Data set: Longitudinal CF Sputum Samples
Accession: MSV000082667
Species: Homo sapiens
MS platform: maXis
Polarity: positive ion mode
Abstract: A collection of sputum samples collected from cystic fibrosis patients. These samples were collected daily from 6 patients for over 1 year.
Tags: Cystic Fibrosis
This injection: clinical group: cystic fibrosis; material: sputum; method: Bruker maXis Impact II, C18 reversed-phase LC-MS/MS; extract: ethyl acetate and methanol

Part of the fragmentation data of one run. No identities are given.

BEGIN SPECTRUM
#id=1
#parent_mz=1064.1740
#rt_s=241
mz & abundance \\
407.1933 & 999 \\
408.1907 & 263 \\
1064.1704 & 245 \\
721.8405 & 220 \\
1020.4581 & 116 \\
898.9321 & 113 \\
614.2895 & 107 \\
795.3727 & 105 \\
182.0824 & 100 \\
722.3447 & 87 \\
551.2796 & 81 \\
796.3713 & 79 \\
454.1586 & 69 \\
1037.5145 & 69 \\
310.1297 & 67 \\
732.3704 & 66 \\
975.5838 & 64 \\
441.2023 & 63 \\
1004.5112 & 62 \\
116.0751 & 61 \\
1021.4760 & 59 \\
623.7961 & 59 \\
604.7067 & 57 \\
660.3000 & 57 \\
795.3236 & 57 \\
226.1215 & 57 \\
907.4697 & 57 \\
1059.4794 & 57 \\
END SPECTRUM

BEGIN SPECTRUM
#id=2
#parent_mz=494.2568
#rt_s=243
mz & abundance \\
225.0994 & 999 \\
424.7065 & 693 \\
136.0762 & 405 \\
425.2054 & 372 \\
110.0724 & 305 \\
240.1713 & 295 \\
268.1626 & 287 \\
372.1664 & 270 \\
155.0815 & 263 \\
410.7059 & 239 \\
86.0963 & 231 \\
197.1051 & 196 \\
235.1223 & 181 \\
203.1390 & 155 \\
226.1014 & 141 \\
208.0713 & 111 \\
318.1481 & 101 \\
492.2380 & 97 \\
207.1214 & 94 \\
411.2115 & 89 \\
455.2106 & 82 \\
120.0768 & 81 \\
179.0885 & 76 \\
166.0587 & 76 \\
261.1211 & 73 \\
199.1810 & 70 \\
483.2266 & 70 \\
273.1317 & 67 \\
END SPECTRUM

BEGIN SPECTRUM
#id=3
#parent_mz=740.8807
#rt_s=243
mz & abundance \\
740.8770 & 999 \\
470.2946 & 409 \\
225.0958 & 247 \\
484.3237 & 236 \\
696.3561 & 191 \\
723.3563 & 148 \\
696.8523 & 136 \\
640.3135 & 135 \\
615.3052 & 126 \\
512.3045 & 115 \\
697.8509 & 114 \\
372.1690 & 104 \\
697.3263 & 89 \\
185.1622 & 86 \\
598.5259 & 83 \\
513.3204 & 77 \\
585.8251 & 75 \\
526.6740 & 74 \\
508.3162 & 73 \\
226.0954 & 72 \\
704.2271 & 70 \\
657.2973 & 67 \\
497.2193 & 65 \\
313.1508 & 65 \\
732.4178 & 60 \\
276.1406 & 58 \\
511.2688 & 57 \\
506.2412 & 56 \\
END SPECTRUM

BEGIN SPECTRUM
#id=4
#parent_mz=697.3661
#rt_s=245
mz & abundance \\
697.3660 & 999 \\
229.1526 & 427 \\
110.0718 & 386 \\
470.2933 & 280 \\
652.8458 & 187 \\
566.2668 & 164 \\
668.1792 & 164 \\
541.1868 & 162 \\
580.3070 & 154 \\
470.2469 & 153 \\
486.7223 & 148 \\
576.7886 & 148 \\
582.8051 & 148 \\
694.1617 & 148 \\
517.0967 & 144 \\
240.1705 & 142 \\
624.3151 & 139 \\
578.4636 & 138 \\
148.0836 & 135 \\
616.7847 & 132 \\
499.2565 & 130 \\
688.0394 & 129 \\
342.1997 & 128 \\
650.1816 & 128 \\
243.1451 & 127 \\
546.2962 & 127 \\
549.6449 & 127 \\
159.0968 & 126 \\
END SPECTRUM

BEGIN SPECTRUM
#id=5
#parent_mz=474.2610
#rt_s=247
mz & abundance \\
136.0745 & 999 \\
278.1542 & 984 \\
253.1653 & 661 \\
270.1934 & 651 \\
147.1135 & 564 \\
426.3206 & 495 \\
120.0828 & 430 \\
299.1655 & 396 \\
329.1575 & 353 \\
313.2333 & 336 \\
231.0942 & 328 \\
391.2357 & 325 \\
104.0527 & 308 \\
385.2190 & 307 \\
155.0777 & 303 \\
110.0675 & 302 \\
368.1927 & 292 \\
469.7962 & 292 \\
229.1528 & 269 \\
129.1044 & 265 \\
425.7046 & 249 \\
242.1919 & 247 \\
279.1571 & 247 \\
130.0901 & 246 \\
261.1247 & 218 \\
243.1328 & 203 \\
302.1196 & 200 \\
169.1134 & 196 \\
END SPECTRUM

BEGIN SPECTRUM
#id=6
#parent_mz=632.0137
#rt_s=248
mz & abundance \\
632.0063 & 999 \\
136.0767 & 175 \\
110.0712 & 157 \\
187.0902 & 144 \\
597.9963 & 125 \\
540.3197 & 117 \\
147.1107 & 116 \\
354.1840 & 116 \\
129.1012 & 114 \\
243.1391 & 112 \\
499.3007 & 107 \\
525.1522 & 105 \\
559.8271 & 105 \\
538.0734 & 104 \\
215.1344 & 103 \\
615.7992 & 102 \\
354.8221 & 101 \\
368.1932 & 101 \\
242.1561 & 100 \\
565.2991 & 99 \\
325.1836 & 97 \\
462.2050 & 96 \\
115.0878 & 95 \\
481.2761 & 94 \\
143.1181 & 92 \\
550.3513 & 89 \\
320.1736 & 88 \\
630.2737 & 88 \\
END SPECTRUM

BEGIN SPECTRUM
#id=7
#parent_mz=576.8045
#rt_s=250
mz & abundance \\
219.1494 & 999 \\
120.0801 & 623 \\
247.1437 & 435 \\
564.3159 & 423 \\
576.8018 & 320 \\
230.0751 & 230 \\
565.3089 & 212 \\
476.2166 & 189 \\
233.1654 & 131 \\
248.1469 & 125 \\
141.0670 & 107 \\
324.1527 & 98 \\
229.1623 & 90 \\
574.3212 & 89 \\
453.7279 & 88 \\
215.1497 & 84 \\
343.1649 & 84 \\
475.2383 & 82 \\
220.1540 & 74 \\
560.7565 & 74 \\
417.2464 & 73 \\
544.2687 & 72 \\
219.1844 & 71 \\
490.2300 & 71 \\
300.1927 & 68 \\
175.1162 & 65 \\
201.1224 & 65 \\
251.1461 & 63 \\
END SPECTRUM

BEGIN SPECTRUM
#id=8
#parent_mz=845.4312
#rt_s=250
mz & abundance \\
845.4249 & 999 \\
415.2508 & 367 \\
563.3299 & 149 \\
132.1030 & 128 \\
787.8870 & 120 \\
843.3705 & 118 \\
686.8285 & 110 \\
843.6357 & 107 \\
843.8798 & 99 \\
215.1367 & 97 \\
730.3353 & 88 \\
713.1100 & 86 \\
843.4225 & 82 \\
120.0827 & 80 \\
778.3818 & 80 \\
783.5089 & 79 \\
627.8017 & 77 \\
687.2545 & 76 \\
731.8521 & 76 \\
842.3873 & 71 \\
417.2516 & 70 \\
416.2478 & 69 \\
383.1574 & 69 \\
567.7579 & 68 \\
87.1011 & 67 \\
706.2757 & 67 \\
748.3747 & 67 \\
199.1081 & 66 \\
END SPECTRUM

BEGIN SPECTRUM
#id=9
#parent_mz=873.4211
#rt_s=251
mz & abundance \\
643.2593 & 999 \\
501.1822 & 748 \\
572.2217 & 701 \\
573.2235 & 441 \\
644.2614 & 348 \\
388.1000 & 347 \\
756.3344 & 239 \\
473.1847 & 193 \\
256.1687 & 162 \\
231.1702 & 158 \\
502.1861 & 150 \\
187.1093 & 124 \\
231.0563 & 97 \\
573.2777 & 97 \\
574.2265 & 97 \\
503.1849 & 92 \\
373.2671 & 91 \\
129.1027 & 85 \\
863.2665 & 75 \\
389.1085 & 73 \\
273.0687 & 72 \\
358.1783 & 69 \\
651.0908 & 69 \\
373.2368 & 68 \\
655.4694 & 67 \\
852.8782 & 67 \\
442.2408 & 66 \\
732.9058 & 66 \\
END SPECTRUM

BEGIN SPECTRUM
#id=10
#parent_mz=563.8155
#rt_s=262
mz & abundance \\
173.1254 & 999 \\
118.0822 & 685 \\
397.2469 & 685 \\
352.2167 & 640 \\
407.2267 & 608 \\
120.0777 & 598 \\
263.1353 & 530 \\
302.1643 & 485 \\
520.2368 & 453 \\
229.1261 & 437 \\
195.1164 & 414 \\
385.6748 & 388 \\
362.2048 & 378 \\
202.1283 & 369 \\
190.0937 & 356 \\
262.2636 & 352 \\
377.3624 & 349 \\
337.1004 & 346 \\
417.3945 & 346 \\
284.1537 & 343 \\
110.0875 & 340 \\
392.3701 & 340 \\
225.1301 & 333 \\
429.1939 & 333 \\
505.7792 & 333 \\
406.1903 & 330 \\
166.0640 & 327 \\
402.0087 & 323 \\
END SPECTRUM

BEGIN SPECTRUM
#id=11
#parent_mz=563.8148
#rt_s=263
mz & abundance \\
397.2468 & 999 \\
173.1263 & 766 \\
384.2021 & 742 \\
351.6997 & 600 \\
312.1585 & 587 \\
263.1366 & 550 \\
425.2563 & 550 \\
302.1733 & 470 \\
294.1444 & 462 \\
281.1456 & 436 \\
408.2382 & 396 \\
489.1587 & 349 \\
254.1621 & 333 \\
229.1154 & 320 \\
379.2235 & 317 \\
481.7797 & 314 \\
116.0708 & 312 \\
173.1004 & 312 \\
391.3728 & 312 \\
505.7136 & 309 \\
229.1524 & 307 \\
543.5941 & 296 \\
392.8462 & 291 \\
449.2342 & 280 \\
243.0925 & 278 \\
494.6011 & 275 \\
175.1350 & 270 \\
402.2287 & 270 \\
END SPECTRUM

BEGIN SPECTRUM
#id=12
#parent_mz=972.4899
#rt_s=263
mz & abundance \\
643.2578 & 999 \\
572.2164 & 645 \\
756.3440 & 638 \\
501.1803 & 320 \\
757.3521 & 302 \\
855.4057 & 292 \\
644.2537 & 268 \\
729.4013 & 213 \\
279.1310 & 171 \\
195.1158 & 168 \\
215.1401 & 167 \\
473.1876 & 153 \\
614.3215 & 150 \\
714.8768 & 138 \\
875.4723 & 131 \\
758.3416 & 130 \\
969.5763 & 118 \\
573.2202 & 113 \\
875.9426 & 111 \\
856.4130 & 109 \\
645.2615 & 90 \\
715.3743 & 88 \\
662.3581 & 85 \\
826.1102 & 85 \\
845.6826 & 84 \\
355.2418 & 83 \\
752.3710 & 80 \\
632.3157 & 79 \\
END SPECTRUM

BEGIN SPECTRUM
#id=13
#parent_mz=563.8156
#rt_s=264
mz & abundance \\
312.1541 & 999 \\
302.1685 & 979 \\
254.1623 & 977 \\
351.6989 & 917 \\
379.2299 & 795 \\
201.1220 & 569 \\
173.1310 & 535 \\
294.1434 & 528 \\
155.1174 & 510 \\
197.1320 & 489 \\
554.8038 & 482 \\
373.2366 & 472 \\
397.2444 & 457 \\
343.1962 & 453 \\
408.2379 & 437 \\
284.1568 & 405 \\
237.1366 & 362 \\
285.1639 & 341 \\
380.2458 & 303 \\
225.1287 & 292 \\
185.0917 & 264 \\
339.6905 & 261 \\
120.0863 & 259 \\
557.3210 & 245 \\
425.2422 & 243 \\
303.1779 & 238 \\
141.0670 & 236 \\
384.1969 & 215 \\
END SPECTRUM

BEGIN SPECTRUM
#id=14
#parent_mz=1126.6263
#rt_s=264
mz & abundance \\
1126.6276 & 999 \\
445.2545 & 72 \\
937.5997 & 72 \\
292.1061 & 68 \\
1056.5054 & 67 \\
204.0876 & 63 \\
1016.0197 & 58 \\
877.4311 & 57 \\
903.6241 & 53 \\
1059.7604 & 52 \\
893.0164 & 51 \\
445.0612 & 50 \\
597.2995 & 49 \\
209.0764 & 48 \\
596.1543 & 47 \\
949.8427 & 46 \\
226.0749 & 45 \\
572.3159 & 45 \\
697.6066 & 43 \\
755.9327 & 43 \\
840.9868 & 42 \\
756.3469 & 41 \\
934.9733 & 41 \\
274.0927 & 39 \\
494.3097 & 39 \\
949.4333 & 39 \\
644.0179 & 38 \\
744.2810 & 38 \\
END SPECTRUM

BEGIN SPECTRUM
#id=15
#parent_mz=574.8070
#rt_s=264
mz & abundance \\
574.8052 & 999 \\
525.2728 & 184 \\
173.1262 & 58 \\
525.7806 & 55 \\
379.2307 & 47 \\
565.7988 & 46 \\
473.2277 & 46 \\
471.2164 & 45 \\
539.2325 & 45 \\
548.7270 & 44 \\
110.0699 & 43 \\
306.8577 & 43 \\
425.7952 & 43 \\
508.7430 & 43 \\
482.7766 & 42 \\
352.2088 & 40 \\
225.1276 & 39 \\
233.1053 & 39 \\
526.7781 & 39 \\
253.2083 & 39 \\
486.2401 & 38 \\
466.5526 & 37 \\
270.1457 & 37 \\
514.8737 & 37 \\
120.0807 & 36 \\
564.0632 & 36 \\
514.7948 & 36 \\
129.1012 & 35 \\
END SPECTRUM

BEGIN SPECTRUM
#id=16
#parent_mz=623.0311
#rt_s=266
mz & abundance \\
623.0325 & 999 \\
540.0029 & 600 \\
475.9969 & 256 \\
393.9655 & 253 \\
415.9702 & 199 \\
477.9853 & 181 \\
413.9755 & 179 \\
558.0204 & 175 \\
129.1006 & 151 \\
541.0068 & 150 \\
120.0833 & 114 \\
309.9554 & 101 \\
341.1505 & 96 \\
337.1078 & 96 \\
455.9778 & 92 \\
455.6836 & 89 \\
120.0666 & 87 \\
396.0536 & 84 \\
370.3007 & 83 \\
400.2405 & 83 \\
605.8782 & 82 \\
611.2377 & 82 \\
603.2882 & 80 \\
604.1587 & 80 \\
229.1556 & 79 \\
302.1601 & 78 \\
533.2793 & 77 \\
621.1387 & 77 \\
END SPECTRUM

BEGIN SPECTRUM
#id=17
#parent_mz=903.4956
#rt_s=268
mz & abundance \\
903.4952 & 999 \\
477.2708 & 380 \\
588.3477 & 190 \\
441.2656 & 163 \\
589.3534 & 131 \\
900.0042 & 98 \\
639.8576 & 92 \\
116.0690 & 91 \\
817.5169 & 90 \\
442.2678 & 82 \\
160.0478 & 78 \\
733.8237 & 76 \\
550.2145 & 76 \\
823.0825 & 76 \\
213.1570 & 74 \\
435.2056 & 74 \\
454.2658 & 74 \\
829.7473 & 74 \\
599.6396 & 70 \\
769.9228 & 70 \\
844.9774 & 69 \\
213.1418 & 67 \\
411.7135 & 66 \\
683.8903 & 66 \\
814.6605 & 66 \\
342.1979 & 65 \\
405.2072 & 65 \\
798.4407 & 64 \\
END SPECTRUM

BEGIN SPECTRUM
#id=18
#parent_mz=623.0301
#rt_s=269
mz & abundance \\
540.0038 & 999 \\
623.0269 & 899 \\
455.9818 & 476 \\
558.0142 & 459 \\
415.9666 & 226 \\
187.1014 & 216 \\
331.9495 & 206 \\
215.1415 & 166 \\
243.1629 & 164 \\
240.1332 & 162 \\
229.1549 & 158 \\
207.1114 & 157 \\
351.9622 & 156 \\
616.8037 & 154 \\
494.8170 & 146 \\
236.1055 & 143 \\
460.2373 & 143 \\
314.1767 & 140 \\
553.9257 & 139 \\
564.3276 & 139 \\
228.1284 & 137 \\
500.2502 & 136 \\
289.2078 & 132 \\
475.9942 & 132 \\
477.9879 & 132 \\
309.1344 & 126 \\
560.7900 & 126 \\
235.1112 & 122 \\
END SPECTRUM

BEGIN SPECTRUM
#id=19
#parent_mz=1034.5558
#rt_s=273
mz & abundance \\
1034.5607 & 999 \\
215.1424 & 175 \\
926.9752 & 128 \\
366.1434 & 86 \\
1019.0173 & 86 \\
187.0710 & 83 \\
663.3456 & 81 \\
938.7035 & 79 \\
927.9807 & 76 \\
1032.7224 & 61 \\
1017.4811 & 59 \\
704.7014 & 58 \\
841.9521 & 58 \\
940.5849 & 58 \\
344.1985 & 57 \\
970.4479 & 55 \\
644.0480 & 54 \\
990.4401 & 54 \\
944.1182 & 53 \\
535.2617 & 53 \\
949.1678 & 53 \\
936.1951 & 52 \\
1031.5610 & 52 \\
274.0935 & 51 \\
925.8946 & 51 \\
950.0740 & 50 \\
735.3668 & 49 \\
973.1028 & 48 \\
END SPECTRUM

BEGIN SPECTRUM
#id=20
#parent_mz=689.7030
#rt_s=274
mz & abundance \\
215.1398 & 999 \\
216.1406 & 165 \\
569.3339 & 150 \\
456.2421 & 136 \\
227.1777 & 129 \\
439.2213 & 113 \\
684.3709 & 104 \\
588.5052 & 100 \\
682.3921 & 98 \\
635.3218 & 96 \\
689.6979 & 96 \\
300.1858 & 95 \\
634.8280 & 93 \\
356.1125 & 82 \\
686.8292 & 82 \\
555.7467 & 81 \\
569.3762 & 81 \\
173.1290 & 78 \\
351.1868 & 77 \\
585.3063 & 74 \\
187.1409 & 74 \\
576.7824 & 74 \\
519.7632 & 73 \\
494.7484 & 72 \\
684.0228 & 72 \\
227.0969 & 71 \\
473.3036 & 71 \\
586.4471 & 71 \\
END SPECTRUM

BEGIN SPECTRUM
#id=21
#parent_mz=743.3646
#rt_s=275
mz & abundance \\
743.3589 & 999 \\
246.0921 & 519 \\
333.1235 & 285 \\
564.3127 & 257 \\
462.1833 & 227 \\
734.3467 & 224 \\
201.0655 & 215 \\
677.3855 & 195 \\
435.1749 & 159 \\
288.2042 & 149 \\
562.2435 & 146 \\
480.1836 & 141 \\
334.1156 & 140 \\
611.3129 & 138 \\
579.2686 & 135 \\
104.0510 & 134 \\
452.1945 & 130 \\
202.0816 & 129 \\
677.3120 & 129 \\
734.8666 & 124 \\
733.8463 & 119 \\
605.5544 & 113 \\
580.2670 & 111 \\
349.1532 & 105 \\
677.8295 & 105 \\
315.1096 & 105 \\
603.5320 & 104 \\
345.1707 & 103 \\
END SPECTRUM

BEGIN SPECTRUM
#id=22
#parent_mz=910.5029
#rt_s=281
mz & abundance \\
486.2305 & 999 \\
229.1532 & 876 \\
169.1333 & 683 \\
458.2376 & 587 \\
682.3564 & 576 \\
373.1495 & 319 \\
425.2712 & 279 \\
654.3597 & 262 \\
487.2362 & 252 \\
583.2839 & 244 \\
683.3601 & 155 \\
488.2410 & 138 \\
170.1365 & 134 \\
655.3629 & 134 \\
197.1290 & 104 \\
230.1523 & 103 \\
459.2540 & 79 \\
316.1288 & 68 \\
426.2754 & 58 \\
725.8743 & 54 \\
684.3549 & 52 \\
584.2869 & 51 \\
749.0797 & 46 \\
187.1433 & 46 \\
837.6116 & 44 \\
311.2050 & 42 \\
363.2285 & 42 \\
799.5061 & 41 \\
END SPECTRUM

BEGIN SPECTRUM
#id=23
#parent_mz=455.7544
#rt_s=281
mz & abundance \\
229.1547 & 999 \\
259.1101 & 398 \\
316.1259 & 309 \\
230.1546 & 272 \\
373.1460 & 259 \\
231.1112 & 213 \\
407.1646 & 145 \\
229.1993 & 122 \\
197.1354 & 120 \\
404.6828 & 118 \\
169.1326 & 112 \\
132.1056 & 104 \\
183.1463 & 102 \\
374.9784 & 94 \\
189.0837 & 88 \\
416.7920 & 87 \\
374.1505 & 85 \\
253.1317 & 83 \\
385.9254 & 82 \\
393.1714 & 82 \\
232.1177 & 81 \\
380.2287 & 79 \\
186.0871 & 77 \\
454.2535 & 76 \\
349.1470 & 75 \\
375.1504 & 75 \\
312.2626 & 74 \\
86.0988 & 71 \\
END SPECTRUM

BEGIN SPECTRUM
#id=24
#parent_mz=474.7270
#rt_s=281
mz & abundance \\
474.7219 & 999 \\
346.6538 & 671 \\
418.1793 & 478 \\
347.1610 & 290 \\
419.1878 & 165 \\
418.6920 & 161 \\
175.1258 & 130 \\
297.1238 & 123 \\
339.6906 & 123 \\
369.6579 & 120 \\
321.1646 & 115 \\
315.6820 & 112 \\
155.9813 & 109 \\
382.1629 & 107 \\
298.9414 & 106 \\
327.1071 & 97 \\
411.8370 & 97 \\
289.1370 & 97 \\
147.1107 & 96 \\
466.2334 & 88 \\
409.1747 & 82 \\
232.9820 & 80 \\
296.9706 & 80 \\
424.1973 & 80 \\
332.1720 & 79 \\
363.0150 & 79 \\
440.6926 & 79 \\
446.1275 & 78 \\
END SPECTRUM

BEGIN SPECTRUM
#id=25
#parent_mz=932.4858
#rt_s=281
mz & abundance \\
932.4848 & 999 \\
682.3660 & 200 \\
787.8539 & 105 \\
474.7123 & 103 \\
923.6872 & 97 \\
787.5095 & 96 \\
835.0781 & 96 \\
764.0895 & 92 \\
775.0811 & 91 \\
689.6854 & 84 \\
107.9933 & 81 \\
253.1471 & 81 \\
742.3427 & 81 \\
820.3231 & 80 \\
366.1899 & 79 \\
608.6189 & 77 \\
618.3307 & 75 \\
797.0762 & 75 \\
928.7874 & 74 \\
434.0919 & 71 \\
378.1696 & 70 \\
487.2350 & 70 \\
249.1134 & 68 \\
704.4644 & 67 \\
928.9462 & 67 \\
300.1798 & 66 \\
594.3127 & 66 \\
809.3201 & 65 \\
END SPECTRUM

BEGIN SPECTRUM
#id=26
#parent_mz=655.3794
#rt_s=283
mz & abundance \\
359.1737 & 999 \\
472.2582 & 512 \\
442.2642 & 356 \\
246.0873 & 338 \\
571.3286 & 323 \\
212.1027 & 280 \\
341.2185 & 256 \\
440.2852 & 243 \\
555.3427 & 213 \\
509.2759 & 173 \\
443.2655 & 157 \\
229.1541 & 155 \\
572.3275 & 151 \\
543.3347 & 143 \\
444.2608 & 142 \\
458.2407 & 138 \\
425.2332 & 132 \\
231.1771 & 121 \\
413.2247 & 114 \\
325.1866 & 113 \\
360.1742 & 107 \\
379.2345 & 99 \\
361.1767 & 95 \\
622.3513 & 93 \\
473.2555 & 93 \\
573.3329 & 90 \\
526.3063 & 86 \\
345.1597 & 85 \\
END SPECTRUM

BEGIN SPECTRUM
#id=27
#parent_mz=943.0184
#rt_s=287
mz & abundance \\
229.1579 & 999 \\
849.4669 & 746 \\
880.2997 & 623 \\
839.8380 & 617 \\
834.9664 & 599 \\
849.9861 & 594 \\
227.1757 & 588 \\
793.8718 & 588 \\
428.2540 & 582 \\
439.3190 & 511 \\
939.7640 & 500 \\
940.7674 & 494 \\
880.5775 & 488 \\
867.9996 & 482 \\
725.3975 & 476 \\
930.2896 & 476 \\
819.2520 & 470 \\
920.8917 & 458 \\
220.1102 & 447 \\
802.9430 & 441 \\
812.4182 & 441 \\
835.8338 & 435 \\
847.7263 & 435 \\
941.4850 & 435 \\
842.4476 & 423 \\
925.9772 & 423 \\
854.8174 & 417 \\
875.6553 & 417 \\
END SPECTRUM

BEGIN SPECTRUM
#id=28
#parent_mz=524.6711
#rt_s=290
mz & abundance \\
160.0422 & 999 \\
106.0631 & 665 \\
333.0940 & 366 \\
191.0789 & 319 \\
114.0360 & 311 \\
381.1469 & 225 \\
162.0379 & 190 \\
201.0709 & 180 \\
305.0938 & 179 \\
336.1338 & 159 \\
353.1631 & 135 \\
438.1685 & 131 \\
388.9012 & 121 \\
395.9801 & 113 \\
299.0065 & 107 \\
401.0927 & 107 \\
350.9507 & 106 \\
260.0699 & 105 \\
334.0835 & 93 \\
208.1085 & 92 \\
259.0712 & 92 \\
509.0329 & 91 \\
398.1784 & 90 \\
374.2417 & 88 \\
413.9469 & 88 \\
296.1405 & 85 \\
500.5040 & 84 \\
346.0883 & 82 \\
END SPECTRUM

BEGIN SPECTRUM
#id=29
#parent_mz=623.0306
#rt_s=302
mz & abundance \\
623.0275 & 999 \\
540.0022 & 609 \\
477.9856 & 384 \\
413.9762 & 264 \\
455.9880 & 226 \\
558.0121 & 138 \\
373.9637 & 135 \\
331.9459 & 130 \\
352.9344 & 122 \\
531.2164 & 110 \\
393.9632 & 107 \\
404.8723 & 105 \\
204.1001 & 101 \\
415.9737 & 100 \\
245.9411 & 99 \\
371.9658 & 93 \\
289.9380 & 90 \\
202.1274 & 88 \\
336.9465 & 88 \\
531.0012 & 88 \\
269.9341 & 84 \\
315.1701 & 84 \\
478.0451 & 84 \\
290.9400 & 84 \\
364.6960 & 83 \\
465.1887 & 79 \\
438.9038 & 78 \\
343.1549 & 78 \\
END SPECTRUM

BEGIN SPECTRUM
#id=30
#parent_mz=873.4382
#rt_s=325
mz & abundance \\
871.7668 & 999 \\
871.4357 & 572 \\
373.1895 & 300 \\
345.1964 & 275 \\
804.4058 & 105 \\
175.0879 & 95 \\
260.1023 & 95 \\
504.2256 & 92 \\
866.7693 & 90 \\
428.2435 & 85 \\
606.5497 & 84 \\
104.0535 & 82 \\
346.1967 & 82 \\
871.0761 & 71 \\
873.4300 & 61 \\
203.0844 & 58 \\
660.3536 & 56 \\
832.9629 & 51 \\
758.6342 & 50 \\
266.1601 & 47 \\
302.1681 & 47 \\
262.1024 & 46 \\
476.2290 & 46 \\
866.1134 & 45 \\
346.3451 & 45 \\
618.2772 & 45 \\
737.0883 & 44 \\
864.4199 & 44 \\
END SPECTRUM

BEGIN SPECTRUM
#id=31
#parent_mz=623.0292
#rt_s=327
mz & abundance \\
623.0301 & 999 \\
540.0049 & 499 \\
477.9871 & 286 \\
558.0189 & 201 \\
475.9883 & 168 \\
373.9610 & 134 \\
227.1071 & 116 \\
135.0815 & 114 \\
531.2617 & 114 \\
174.9952 & 111 \\
393.9731 & 111 \\
185.0533 & 108 \\
395.9626 & 102 \\
380.9526 & 100 \\
98.0986 & 92 \\
157.0219 & 92 \\
353.2116 & 91 \\
457.9820 & 90 \\
371.9637 & 90 \\
541.0003 & 89 \\
331.9538 & 88 \\
136.0801 & 87 \\
293.1091 & 86 \\
540.1274 & 86 \\
523.4054 & 83 \\
523.8729 & 83 \\
84.0476 & 81 \\
467.6731 & 81 \\
END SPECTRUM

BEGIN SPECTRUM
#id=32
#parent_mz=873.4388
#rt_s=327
mz & abundance \\
871.7725 & 999 \\
871.4351 & 741 \\
373.1869 & 195 \\
345.2004 & 142 \\
203.0834 & 122 \\
374.1905 & 85 \\
476.2274 & 69 \\
260.1154 & 68 \\
804.7460 & 62 \\
848.4379 & 59 \\
688.2650 & 57 \\
504.2327 & 51 \\
804.0754 & 50 \\
260.0995 & 47 \\
793.3719 & 46 \\
118.0855 & 44 \\
798.3959 & 43 \\
656.3712 & 43 \\
428.2233 & 42 \\
722.4766 & 42 \\
780.4111 & 40 \\
634.7959 & 39 \\
833.3859 & 39 \\
870.8557 & 39 \\
507.2199 & 38 \\
865.7714 & 38 \\
302.1741 & 37 \\
261.1015 & 37 \\
END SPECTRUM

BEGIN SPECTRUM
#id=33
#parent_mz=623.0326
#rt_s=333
mz & abundance \\
540.0073 & 999 \\
623.0317 & 603 \\
477.9803 & 316 \\
413.9760 & 204 \\
393.9662 & 193 \\
331.9524 & 154 \\
437.5343 & 153 \\
455.9912 & 151 \\
269.9331 & 140 \\
475.9963 & 140 \\
476.0406 & 133 \\
398.9749 & 124 \\
183.1535 & 109 \\
236.0971 & 109 \\
460.2538 & 109 \\
558.0123 & 100 \\
404.2722 & 99 \\
410.9629 & 97 \\
199.0703 & 94 \\
410.2534 & 93 \\
542.0116 & 90 \\
406.9056 & 88 \\
105.9866 & 87 \\
220.1060 & 86 \\
415.9731 & 86 \\
287.9587 & 85 \\
313.3423 & 85 \\
457.0225 & 85 \\
END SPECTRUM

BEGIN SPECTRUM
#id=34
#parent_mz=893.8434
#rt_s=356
mz & abundance \\
229.1533 & 999 \\
868.5120 & 181 \\
585.3160 & 109 \\
230.1544 & 95 \\
640.3623 & 92 \\
629.5490 & 88 \\
342.2370 & 87 \\
811.4990 & 85 \\
630.5491 & 72 \\
691.8944 & 72 \\
470.2613 & 69 \\
792.4268 & 63 \\
849.4497 & 57 \\
869.5013 & 56 \\
698.3909 & 55 \\
792.9203 & 54 \\
623.3350 & 50 \\
817.1524 & 49 \\
493.2664 & 48 \\
631.5743 & 48 \\
472.2926 & 45 \\
400.2493 & 43 \\
700.0998 & 43 \\
401.2402 & 42 \\
428.2545 & 41 \\
735.8848 & 41 \\
736.3647 & 41 \\
672.2883 & 40 \\
END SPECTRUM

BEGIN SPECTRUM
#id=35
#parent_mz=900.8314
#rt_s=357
mz & abundance \\
229.1546 & 999 \\
627.5439 & 316 \\
900.8433 & 192 \\
230.1564 & 179 \\
850.0282 & 137 \\
868.5005 & 122 \\
831.7632 & 96 \\
894.8341 & 94 \\
792.9083 & 90 \\
485.2304 & 83 \\
698.4175 & 82 \\
615.3213 & 78 \\
735.9145 & 76 \\
699.4728 & 75 \\
859.9459 & 73 \\
481.3071 & 70 \\
484.2528 & 70 \\
618.8019 & 70 \\
809.4316 & 67 \\
849.4527 & 67 \\
822.2973 & 65 \\
774.8739 & 62 \\
814.4507 & 62 \\
843.1603 & 62 \\
578.7995 & 62 \\
883.8653 & 62 \\
813.0992 & 61 \\
442.2554 & 60 \\
END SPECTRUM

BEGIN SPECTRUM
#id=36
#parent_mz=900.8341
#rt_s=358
mz & abundance \\
229.1558 & 999 \\
627.5311 & 209 \\
868.5201 & 174 \\
251.0981 & 112 \\
462.2601 & 109 \\
703.3718 & 102 \\
275.1651 & 87 \\
628.5470 & 81 \\
859.8572 & 81 \\
880.5427 & 81 \\
663.7990 & 80 \\
486.2817 & 74 \\
600.3546 & 73 \\
816.2724 & 72 \\
790.4007 & 72 \\
817.4628 & 69 \\
265.2528 & 69 \\
724.7205 & 69 \\
486.2466 & 68 \\
779.7672 & 68 \\
824.7879 & 68 \\
893.8545 & 67 \\
803.6919 & 66 \\
752.7405 & 66 \\
810.5110 & 66 \\
157.0981 & 65 \\
860.9965 & 65 \\
357.1844 & 64 \\
END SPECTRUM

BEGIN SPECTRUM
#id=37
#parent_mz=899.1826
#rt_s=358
mz & abundance \\
229.1537 & 999 \\
230.1578 & 180 \\
454.1711 & 122 \\
875.3172 & 108 \\
671.0855 & 104 \\
86.0970 & 101 \\
868.5117 & 101 \\
749.0203 & 98 \\
711.8395 & 94 \\
754.9010 & 93 \\
763.9099 & 92 \\
869.5473 & 89 \\
452.1945 & 86 \\
773.7568 & 86 \\
464.2491 & 85 \\
607.3079 & 82 \\
627.5300 & 82 \\
851.9005 & 81 \\
237.1338 & 80 \\
489.2819 & 80 \\
699.4047 & 79 \\
893.5041 & 77 \\
792.9187 & 75 \\
802.5167 & 75 \\
878.4478 & 73 \\
735.3744 & 72 \\
870.5319 & 71 \\
301.1873 & 70 \\
END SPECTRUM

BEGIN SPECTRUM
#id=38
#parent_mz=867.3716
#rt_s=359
mz & abundance \\
453.1649 & 999 \\
454.1700 & 333 \\
605.5511 & 289 \\
606.5532 & 117 \\
455.1611 & 113 \\
604.5319 & 91 \\
603.5413 & 91 \\
607.5439 & 74 \\
341.3004 & 62 \\
87.0540 & 59 \\
702.8185 & 51 \\
296.1719 & 49 \\
270.1480 & 43 \\
582.2671 & 43 \\
165.1601 & 42 \\
184.0711 & 40 \\
729.7551 & 40 \\
261.1611 & 39 \\
780.8421 & 39 \\
348.1155 & 38 \\
481.2065 & 38 \\
191.0675 & 37 \\
438.1758 & 37 \\
267.2633 & 36 \\
609.1292 & 36 \\
235.1239 & 36 \\
557.7478 & 36 \\
725.4888 & 35 \\
END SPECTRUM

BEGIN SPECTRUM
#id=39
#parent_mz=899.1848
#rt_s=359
mz & abundance \\
229.1535 & 999 \\
230.1565 & 153 \\
896.9127 & 109 \\
437.1906 & 105 \\
893.5139 & 101 \\
585.3153 & 96 \\
340.2870 & 92 \\
447.7355 & 87 \\
700.4156 & 85 \\
706.3710 & 85 \\
805.7738 & 83 \\
887.1633 & 81 \\
234.1237 & 77 \\
849.4827 & 77 \\
367.1601 & 74 \\
863.7515 & 73 \\
870.6713 & 73 \\
606.5403 & 72 \\
849.1625 & 66 \\
896.1396 & 64 \\
537.7023 & 63 \\
425.1733 & 62 \\
798.8263 & 62 \\
481.2499 & 61 \\
515.1716 & 61 \\
789.2574 & 60 \\
669.8380 & 59 \\
254.1511 & 58 \\
END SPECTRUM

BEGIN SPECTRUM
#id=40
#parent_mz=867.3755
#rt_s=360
mz & abundance \\
453.1659 & 999 \\
605.5405 & 303 \\
454.1671 & 300 \\
455.1756 & 141 \\
120.0821 & 88 \\
606.5586 & 77 \\
604.5437 & 74 \\
456.1779 & 69 \\
835.6167 & 67 \\
603.5339 & 65 \\
484.3142 & 60 \\
159.0888 & 60 \\
258.1357 & 60 \\
267.2803 & 57 \\
462.3345 & 57 \\
401.1887 & 56 \\
437.1833 & 56 \\
829.5370 & 55 \\
245.0777 & 51 \\
268.2917 & 51 \\
480.3313 & 49 \\
438.1972 & 48 \\
611.2933 & 48 \\
705.8709 & 47 \\
806.1306 & 45 \\
843.6185 & 45 \\
780.9943 & 44 \\
601.0413 & 43 \\
END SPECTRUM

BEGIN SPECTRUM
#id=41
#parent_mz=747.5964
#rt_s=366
mz & abundance \\
605.5465 & 999 \\
184.0709 & 468 \\
437.1889 & 257 \\
603.5300 & 239 \\
606.5496 & 182 \\
339.2846 & 169 \\
577.5191 & 140 \\
604.5276 & 128 \\
607.5431 & 128 \\
242.1543 & 91 \\
362.2834 & 87 \\
185.1332 & 85 \\
527.2773 & 84 \\
361.2715 & 83 \\
479.2614 & 83 \\
671.4053 & 83 \\
284.0876 & 78 \\
468.8685 & 71 \\
612.3555 & 70 \\
139.1100 & 69 \\
577.2759 & 68 \\
237.1216 & 67 \\
558.3548 & 67 \\
186.0928 & 66 \\
278.1537 & 64 \\
609.5285 & 64 \\
412.2503 & 63 \\
649.0463 & 62 \\
END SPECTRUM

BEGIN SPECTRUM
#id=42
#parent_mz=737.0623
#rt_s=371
mz & abundance \\
184.0738 & 999 \\
734.5615 & 510 \\
249.1580 & 491 \\
595.8263 & 445 \\
419.2279 & 340 \\
518.2976 & 298 \\
277.1573 & 290 \\
315.1264 & 229 \\
669.3530 & 189 \\
427.2375 & 183 \\
691.0424 & 159 \\
496.2807 & 152 \\
620.3415 & 151 \\
499.2595 & 150 \\
161.0905 & 148 \\
162.0946 & 143 \\
556.2554 & 140 \\
173.0726 & 135 \\
701.3696 & 133 \\
356.2078 & 131 \\
645.3111 & 130 \\
656.5245 & 117 \\
650.5972 & 115 \\
516.2867 & 113 \\
507.2361 & 112 \\
362.2791 & 111 \\
631.3853 & 111 \\
136.0740 & 101 \\
END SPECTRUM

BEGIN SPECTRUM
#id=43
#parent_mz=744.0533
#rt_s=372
mz & abundance \\
605.5534 & 999 \\
603.5342 & 370 \\
606.5485 & 283 \\
277.1509 & 254 \\
184.0732 & 241 \\
604.5483 & 181 \\
86.0949 & 173 \\
558.3392 & 171 \\
249.1565 & 161 \\
348.1912 & 154 \\
518.3016 & 120 \\
437.1928 & 118 \\
627.7403 & 100 \\
599.4991 & 99 \\
690.4119 & 98 \\
726.9800 & 98 \\
605.3487 & 94 \\
684.7764 & 92 \\
605.6198 & 90 \\
516.7578 & 89 \\
465.3655 & 88 \\
386.1696 & 87 \\
136.0773 & 86 \\
634.6472 & 86 \\
487.2385 & 85 \\
490.2978 & 85 \\
219.2152 & 84 \\
419.2245 & 84 \\
END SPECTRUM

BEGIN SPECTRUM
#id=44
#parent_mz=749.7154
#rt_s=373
mz & abundance \\
184.0730 & 999 \\
605.5504 & 730 \\
249.1568 & 565 \\
437.1928 & 507 \\
606.5504 & 492 \\
747.6047 & 408 \\
361.2721 & 383 \\
277.1535 & 356 \\
203.1003 & 237 \\
749.7104 & 200 \\
250.1612 & 197 \\
746.6050 & 195 \\
438.1850 & 185 \\
746.5723 & 162 \\
136.0791 & 153 \\
578.5191 & 153 \\
354.1385 & 129 \\
385.2723 & 128 \\
389.2996 & 128 \\
129.1056 & 124 \\
230.2098 & 119 \\
214.1525 & 114 \\
577.5291 & 113 \\
333.1867 & 112 \\
331.1935 & 111 \\
558.3225 & 111 \\
620.3055 & 110 \\
744.4141 & 110 \\
END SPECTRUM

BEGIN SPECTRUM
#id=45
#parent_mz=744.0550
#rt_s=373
mz & abundance \\
605.5485 & 999 \\
184.0714 & 360 \\
606.5498 & 286 \\
604.5328 & 209 \\
249.1580 & 179 \\
603.5281 & 152 \\
339.2886 & 138 \\
337.1064 & 117 \\
607.5548 & 102 \\
654.0045 & 97 \\
601.5064 & 89 \\
228.1369 & 87 \\
596.8304 & 80 \\
590.1371 & 77 \\
560.3123 & 73 \\
690.7283 & 73 \\
599.5088 & 72 \\
577.5261 & 68 \\
232.0683 & 68 \\
463.7565 & 68 \\
551.2797 & 66 \\
598.3391 & 66 \\
696.3618 & 64 \\
742.3708 & 64 \\
470.7560 & 64 \\
740.4301 & 64 \\
691.0774 & 62 \\
553.9292 & 61 \\
END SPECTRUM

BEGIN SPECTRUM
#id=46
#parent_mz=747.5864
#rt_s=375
mz & abundance \\
184.0740 & 999 \\
605.5473 & 421 \\
437.1861 & 208 \\
603.5276 & 132 \\
136.0753 & 111 \\
606.5528 & 103 \\
265.2510 & 90 \\
185.0722 & 84 \\
339.2889 & 84 \\
577.5104 & 77 \\
203.1026 & 70 \\
604.5484 & 68 \\
145.0956 & 61 \\
361.2722 & 60 \\
385.7698 & 58 \\
432.7571 & 57 \\
385.2622 & 54 \\
220.8867 & 52 \\
197.1299 & 51 \\
256.1649 & 51 \\
203.1760 & 49 \\
470.7540 & 49 \\
711.9274 & 49 \\
340.2986 & 48 \\
169.1346 & 48 \\
578.5300 & 47 \\
228.1755 & 46 \\
682.4204 & 45 \\
END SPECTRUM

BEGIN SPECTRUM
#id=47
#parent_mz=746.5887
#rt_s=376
mz & abundance \\
184.0737 & 999 \\
605.5482 & 757 \\
606.5536 & 226 \\
339.2878 & 184 \\
603.5389 & 166 \\
385.2745 & 125 \\
185.1614 & 100 \\
104.0574 & 92 \\
464.7790 & 84 \\
203.0993 & 78 \\
377.2336 & 75 \\
268.2312 & 72 \\
125.1320 & 69 \\
634.3157 & 67 \\
129.1065 & 67 \\
133.1082 & 66 \\
283.1311 & 65 \\
527.7752 & 63 \\
249.2638 & 60 \\
481.7635 & 60 \\
367.1360 & 59 \\
593.4247 & 58 \\
607.5423 & 58 \\
155.0775 & 57 \\
169.1568 & 57 \\
709.3796 & 57 \\
342.3140 & 55 \\
353.1845 & 54 \\
END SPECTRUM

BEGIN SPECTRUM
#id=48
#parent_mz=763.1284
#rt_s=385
mz & abundance \\
184.0731 & 999 \\
577.5112 & 388 \\
760.5795 & 332 \\
187.1398 & 220 \\
578.5186 & 175 \\
185.0759 & 154 \\
343.2007 & 132 \\
215.1405 & 99 \\
579.5240 & 94 \\
761.5998 & 91 \\
706.0823 & 67 \\
759.8939 & 65 \\
520.5136 & 65 \\
602.7370 & 62 \\
347.2186 & 62 \\
605.8567 & 60 \\
274.1034 & 58 \\
669.3708 & 58 \\
134.1234 & 57 \\
555.1890 & 57 \\
747.3964 & 57 \\
84.0475 & 56 \\
242.1516 & 56 \\
668.0364 & 55 \\
701.3594 & 54 \\
709.6039 & 53 \\
601.7398 & 53 \\
730.2186 & 53 \\
END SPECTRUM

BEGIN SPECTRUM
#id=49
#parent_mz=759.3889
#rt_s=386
mz & abundance \\
184.0729 & 999 \\
577.5151 & 325 \\
187.1436 & 168 \\
339.2912 & 106 \\
185.0776 & 90 \\
698.4927 & 87 \\
469.7107 & 82 \\
575.4977 & 81 \\
711.4276 & 77 \\
420.3497 & 72 \\
299.0618 & 71 \\
242.1482 & 70 \\
619.6310 & 69 \\
707.4626 & 68 \\
505.6081 & 66 \\
578.5095 & 66 \\
136.0771 & 64 \\
705.6038 & 63 \\
437.1963 & 62 \\
576.5040 & 62 \\
729.7102 & 62 \\
353.1783 & 62 \\
337.3157 & 61 \\
169.0390 & 60 \\
204.0908 & 60 \\
719.4180 & 60 \\
343.1932 & 59 \\
371.1036 & 59 \\
END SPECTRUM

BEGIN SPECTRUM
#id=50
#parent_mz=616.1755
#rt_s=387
mz & abundance \\
616.1791 & 999 \\
557.1652 & 235 \\
558.1622 & 111 \\
559.1677 & 89 \\
614.1779 & 53 \\
599.7454 & 48 \\
166.1086 & 44 \\
120.0861 & 43 \\
525.1508 & 41 \\
355.0711 & 40 \\
444.2417 & 40 \\
363.0546 & 39 \\
275.1051 & 39 \\
131.0856 & 38 \\
596.3049 & 38 \\
442.7370 & 38 \\
258.8698 & 36 \\
573.2922 & 36 \\
175.1280 & 36 \\
541.6552 & 36 \\
283.1039 & 35 \\
139.0051 & 34 \\
499.1656 & 34 \\
279.0994 & 34 \\
361.2669 & 34 \\
518.2322 & 34 \\
436.2485 & 34 \\
469.2735 & 34 \\
END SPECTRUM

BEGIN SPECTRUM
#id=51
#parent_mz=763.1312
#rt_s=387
mz & abundance \\
184.0733 & 999 \\
577.5141 & 525 \\
760.5793 & 261 \\
578.5244 & 190 \\
761.5875 & 117 \\
366.1444 & 112 \\
187.1414 & 110 \\
579.5317 & 105 \\
215.1395 & 103 \\
185.0731 & 92 \\
759.5826 & 77 \\
119.0790 & 60 \\
676.8745 & 60 \\
627.5649 & 58 \\
187.0772 & 56 \\
343.2033 & 56 \\
531.9677 & 49 \\
242.1393 & 48 \\
751.3308 & 46 \\
507.7223 & 44 \\
627.2104 & 44 \\
284.1382 & 43 \\
657.2755 & 43 \\
344.2139 & 42 \\
637.1725 & 42 \\
261.1108 & 41 \\
186.0770 & 40 \\
575.5013 & 40 \\
END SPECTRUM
